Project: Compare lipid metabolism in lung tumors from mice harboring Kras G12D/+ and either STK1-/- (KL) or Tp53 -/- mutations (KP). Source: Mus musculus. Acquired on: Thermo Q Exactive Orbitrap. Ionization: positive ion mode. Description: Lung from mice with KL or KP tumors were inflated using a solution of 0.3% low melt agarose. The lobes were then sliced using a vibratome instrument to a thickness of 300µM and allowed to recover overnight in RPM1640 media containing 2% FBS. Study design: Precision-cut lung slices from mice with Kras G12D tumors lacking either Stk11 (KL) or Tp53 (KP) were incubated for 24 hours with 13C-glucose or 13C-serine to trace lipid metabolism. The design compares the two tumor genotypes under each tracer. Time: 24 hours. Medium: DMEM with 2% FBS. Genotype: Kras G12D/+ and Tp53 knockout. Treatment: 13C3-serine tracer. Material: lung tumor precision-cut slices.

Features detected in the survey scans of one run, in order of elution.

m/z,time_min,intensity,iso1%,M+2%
280.263,6.76,6.4e5,19,-
348.289,6.76,4.6e6,-,-
443.358,6.77,8.4e5,16,-
349.294,6.78,2.2e6,12,-
406.293,6.78,1.1e6,22,-
445.308,6.78,5.9e5,28,-
366.321,6.79,1.2e6,18,-
502.373,6.79,8.1e5,25,-
313.321,6.81,2.6e6,21,-
312.289,6.83,8.0e5,17,-
471.379,6.83,6.0e5,28,-
452.277,6.83,1.2e6,-,-
559.324,6.83,9.5e5,29,-
542.322,6.84,1.6e6,30,-
332.321,6.85,1.1e6,-,-
590.321,6.86,6.5e5,34,-
600.468,6.86,5.6e5,31,-
568.339,6.87,5.0e6,34,6
566.321,6.87,1.9e6,27,-
448.342,6.88,3.5e6,30,4
592.350,6.88,1.9e6,30,6
614.332,6.88,1.5e6,28,6
458.347,6.88,5.9e5,-,-
574.340,6.89,4.1e6,28,5
509.337,6.89,2.1e6,24,4
387.130,6.89,7.6e5,20,-
486.349,6.89,5.6e5,-,-
482.324,6.90,2.8e6,27,3
305.268,6.90,1.6e6,19,-
613.515,6.90,5.9e5,35,-
322.295,6.90,6.3e5,15,-
409.378,6.91,6.5e5,25,-
556.442,6.92,8.0e5,26,-
478.293,6.93,4.1e6,26,4
539.311,6.93,6.7e5,21,-
500.275,6.93,6.4e5,25,-
517.329,6.94,3.8e6,24,4
524.274,6.96,2.9e6,27,-
548.274,6.96,1.3e6,30,6
348.274,6.97,1.5e6,18,-
361.273,6.97,8.0e5,24,-
445.308,6.97,4.8e6,20,2
311.294,6.97,2.1e6,24,-
611.499,6.97,6.9e5,44,-
467.290,6.97,6.7e5,19,-
326.378,6.98,5.1e6,24,3
417.336,6.99,6.5e5,27,-
475.339,6.99,6.3e5,28,-
566.477,6.99,5.2e5,39,-
471.379,7.01,1.5e6,29,-
512.415,7.01,1.3e6,29,5
468.313,7.01,1.2e6,23,-
261.242,7.01,1.2e6,14,-
504.334,7.02,3.4e6,24,4
486.323,7.02,3.1e6,26,3
526.315,7.02,1.5e6,24,4
332.320,7.02,1.4e6,20,10
590.321,7.02,1.3e6,30,6
406.307,7.02,1.2e6,23,34
596.334,7.02,7.9e5,34,-
542.321,7.03,3.1e6,27,-
572.334,7.03,2.5e6,28,-
566.321,7.03,2.5e6,28,-
548.334,7.03,9.0e5,28,-
310.310,7.03,6.4e5,20,-
447.346,7.04,5.4e5,26,-
427.364,7.09,4.1e6,23,3
468.389,7.09,2.1e6,22,4
406.271,7.09,6.5e5,25,-
333.278,7.10,1.4e6,25,-
351.289,7.10,1.3e6,21,-
548.274,7.11,1.4e6,34,-
500.274,7.11,5.7e5,32,-
478.292,7.11,5.1e6,25,5
422.323,7.11,2.5e6,25,4
570.355,7.11,7.3e5,25,-
405.263,7.11,5.2e5,-,-
524.274,7.12,2.4e6,30,-
530.287,7.13,1.2e6,30,7
534.295,7.14,9.2e5,32,-
307.333,7.17,2.6e6,20,-
424.363,7.17,2.4e6,23,5
289.323,7.18,2.1e6,18,-
282.279,7.19,3.2e6,22,9
300.289,7.20,3.4e6,24,9
546.355,7.20,8.2e5,33,8
528.308,7.21,1.1e6,27,8
402.357,7.21,9.9e5,26,-
450.357,7.22,6.4e5,-,-
438.394,7.22,5.1e5,38,-
454.292,7.24,4.4e6,23,5
476.274,7.24,7.8e5,23,-
404.292,7.24,7.8e5,25,28
351.229,7.25,2.7e6,24,3
580.361,7.25,2.4e6,30,5
421.340,7.26,1.3e6,23,18
258.279,7.26,9.9e5,18,-
381.335,7.26,7.5e5,25,-
620.485,7.27,7.4e5,42,-
380.337,7.28,1.7e6,-,-
